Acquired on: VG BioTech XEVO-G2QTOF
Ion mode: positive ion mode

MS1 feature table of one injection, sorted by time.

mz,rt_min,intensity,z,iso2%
409.110,3.36,3.6e2,-,-
199.991,3.36,4.2e2,-,-
409.102,3.37,3.4e2,-,-
440.046,3.37,4.6e2,-,-
154.991,3.38,4.4e2,-,-
171.150,3.38,3.7e2,-,-
386.119,3.38,3.7e2,1,-
371.229,3.38,3.5e2,-,-
89.507,3.38,5.1e2,-,-
470.165,3.39,4.1e2,-,-
309.117,3.39,7.0e2,-,-
262.546,3.40,4.0e2,-,-
487.188,3.40,3.6e2,-,-
199.987,3.40,4.2e2,-,-
244.098,3.40,4.4e2,-,-
130.065,3.41,7.7e2,-,-
159.965,3.41,3.8e2,-,-
175.149,3.41,5.7e2,-,-
294.101,3.41,5.5e2,-,-
456.146,3.41,4.7e2,-,-
189.122,3.41,3.5e2,-,-
96.960,3.41,4.0e2,-,-
432.260,3.41,6.8e2,-,-
456.157,3.41,4.1e2,-,-
409.182,3.41,3.9e2,-,-
158.004,3.42,5.8e2,-,-
256.062,3.42,3.5e2,-,-
189.128,3.42,7.1e2,-,-
179.070,3.42,6.3e2,-,-
450.195,3.42,3.8e2,-,-
189.131,3.42,7.1e2,-,-
123.119,3.42,4.2e2,-,-
225.149,3.42,6.9e2,-,-
147.045,3.43,8.0e2,-,-
440.116,3.43,5.2e2,-,-
193.127,3.43,4.6e2,-,-
154.992,3.43,3.9e2,-,-
432.265,3.43,3.7e2,-,-
147.116,3.43,3.4e2,-,-
113.966,3.43,5.6e2,-,-
89.507,3.44,6.5e2,-,-
469.150,3.44,5.1e2,-,-
308.123,3.44,4.7e2,-,-
469.162,3.44,4.7e2,-,-
169.980,3.45,4.4e2,-,-
171.994,3.45,6.7e2,-,-
341.139,3.46,6.9e2,-,-
227.151,3.46,3.6e2,-,-
224.068,3.46,4.3e2,-,-
208.070,3.47,4.0e2,-,-
137.989,3.47,3.7e2,-,-
432.186,3.47,6.5e2,-,-
169.978,3.47,5.3e2,-,-
308.111,3.47,5.3e2,-,-
207.140,3.48,5.7e2,-,-
199.989,3.48,4.9e2,-,-
432.254,3.48,4.0e2,-,-
159.965,3.49,3.6e2,-,-
331.127,3.50,4.9e2,-,-
156.969,3.51,3.4e2,-,-
156.967,3.51,3.5e2,-,-
184.987,3.52,3.6e2,-,-
171.150,3.52,4.7e2,-,-
199.988,3.52,4.4e2,-,-
154.991,3.52,4.8e2,-,-
209.154,3.52,3.8e2,-,-
89.503,3.53,3.5e2,-,-
227.152,3.53,5.5e2,-,-
387.205,3.53,4.2e2,-,-
433.268,3.54,4.9e2,-,-
137.987,3.54,3.8e2,-,-
441.125,3.54,3.7e2,1,-
409.185,3.54,7.2e2,1,-
209.151,3.54,4.1e2,-,-
147.118,3.54,3.9e2,-,-
225.149,3.54,6.7e2,-,-
387.201,3.54,4.6e2,1,-
123.082,3.54,3.9e2,-,-
163.112,3.54,7.1e2,1,-
440.112,3.55,7.9e2,-,-
161.133,3.55,7.0e2,-,-
135.118,3.55,5.4e2,-,-
425.156,3.55,4.7e2,1,-
179.141,3.55,3.6e2,-,-
425.161,3.55,4.4e2,-,-
199.989,3.55,5.2e2,-,-
111.985,3.55,3.4e2,-,-
219.059,3.58,4.8e2,-,-
452.028,3.58,4.1e2,-,-
532.995,3.58,3.8e2,-,-
239.068,3.58,3.7e2,-,-
199.988,3.58,3.7e2,-,-
400.123,3.59,5.4e2,-,-
186.080,3.59,4.6e2,-,-
269.058,3.59,3.4e2,-,-
161.079,3.59,7.0e2,-,-
171.991,3.60,4.5e2,-,-
203.140,3.61,4.2e2,-,-
251.093,3.61,4.6e2,-,-
96.962,3.62,3.8e2,-,-
207.062,3.63,4.7e2,-,-
199.990,3.63,4.4e2,-,-
227.166,3.63,4.2e2,-,-
171.151,3.64,4.0e2,-,-
328.032,3.64,4.0e2,-,-
443.138,3.64,3.4e2,-,-
173.134,3.64,5.9e2,-,-
207.067,3.64,7.0e2,-,-
326.056,3.67,4.2e2,-,-
163.040,3.67,4.2e2,-,-
156.968,3.67,3.5e2,-,-
96.962,3.68,3.8e2,-,-
326.066,3.69,3.7e2,-,-
182.982,3.69,6.7e2,-,-
173.101,3.69,4.7e2,-,-
104.034,3.69,3.6e2,-,-
113.965,3.70,4.7e2,-,-
236.187,3.70,4.0e2,-,-
198.079,3.70,3.6e2,-,-
200.092,3.70,3.7e2,-,-
154.992,3.70,5.8e2,-,-
443.298,3.70,4.8e2,-,-
351.156,3.71,4.0e2,-,-
104.037,3.71,4.2e2,-,-
331.126,3.71,3.5e2,-,-
156.965,3.72,4.8e2,-,-
162.054,3.73,3.7e2,-,-
159.966,3.73,3.6e2,-,-
231.052,3.73,6.0e2,-,-
96.961,3.73,4.2e2,-,-
207.139,3.73,3.6e2,-,-
218.105,3.74,3.8e2,-,-
376.043,3.74,4.2e2,-,-
325.052,3.75,3.4e2,-,-
159.966,3.75,3.4e2,-,-
235.183,3.75,6.3e2,-,-
109.030,3.76,6.2e2,-,-
105.019,3.76,6.5e2,-,-
290.089,3.77,4.5e2,-,-
417.073,3.77,6.6e2,-,-
368.192,3.77,4.4e2,-,-
699.184,3.77,3.6e2,-,-
361.091,3.77,7.0e2,-,-
377.054,3.77,3.4e2,-,-
376.047,3.77,5.6e2,-,-
251.091,3.78,4.4e2,-,-
156.964,3.78,3.4e2,-,-
109.027,3.78,3.4e2,-,-
172.098,3.78,7.2e2,-,-
345.119,3.79,7.6e2,-,-
417.068,3.80,3.5e2,-,-
113.966,3.80,5.3e2,-,-
303.136,3.80,3.4e2,-,-
184.984,3.81,3.4e2,-,-
351.155,3.81,7.6e2,1,-
315.135,3.81,6.2e2,-,-
90.506,3.81,4.2e2,-,-
212.091,3.81,3.9e2,-,-
182.986,3.81,7.9e2,-,-
169.978,3.81,7.3e2,-,-
159.964,3.81,4.5e2,-,-
89.507,3.82,6.1e2,-,-
235.183,3.83,3.7e2,-,-
113.962,3.83,4.5e2,-,-
172.097,3.84,3.4e2,-,-
158.004,3.84,6.0e2,-,-
156.968,3.84,3.8e2,-,-
154.991,3.84,4.4e2,-,-
219.102,3.84,3.5e2,-,-
207.139,3.85,6.5e2,-,-
158.004,3.85,4.4e2,-,-
199.988,3.86,4.4e2,-,-
184.986,3.86,3.5e2,-,-
199.991,3.86,5.3e2,-,-
171.149,3.87,3.6e2,-,-
89.506,3.88,5.2e2,-,-
113.018,3.88,4.4e2,-,-
184.984,3.89,5.1e2,-,-
158.002,3.89,4.6e2,-,-
184.986,3.89,4.0e2,-,-
169.979,3.90,5.9e2,-,-
111.985,3.91,3.9e2,-,-
158.003,3.91,5.1e2,-,-
111.521,3.92,3.4e2,-,-
169.978,3.92,6.2e2,-,-
159.963,3.92,4.6e2,-,-
154.993,3.93,4.1e2,-,-
159.966,3.93,3.5e2,-,-
171.994,3.93,5.9e2,-,-
199.989,3.94,6.1e2,-,-
137.987,3.95,4.3e2,-,-
156.968,3.95,3.7e2,-,-
89.507,3.95,5.9e2,-,-
98.513,3.95,3.6e2,-,-
116.071,3.96,6.6e2,-,-
171.996,3.96,4.9e2,-,-
110.521,3.96,4.0e2,-,-
96.962,3.96,4.6e2,-,-
182.985,3.97,5.7e2,-,-
154.990,3.98,5.2e2,-,-
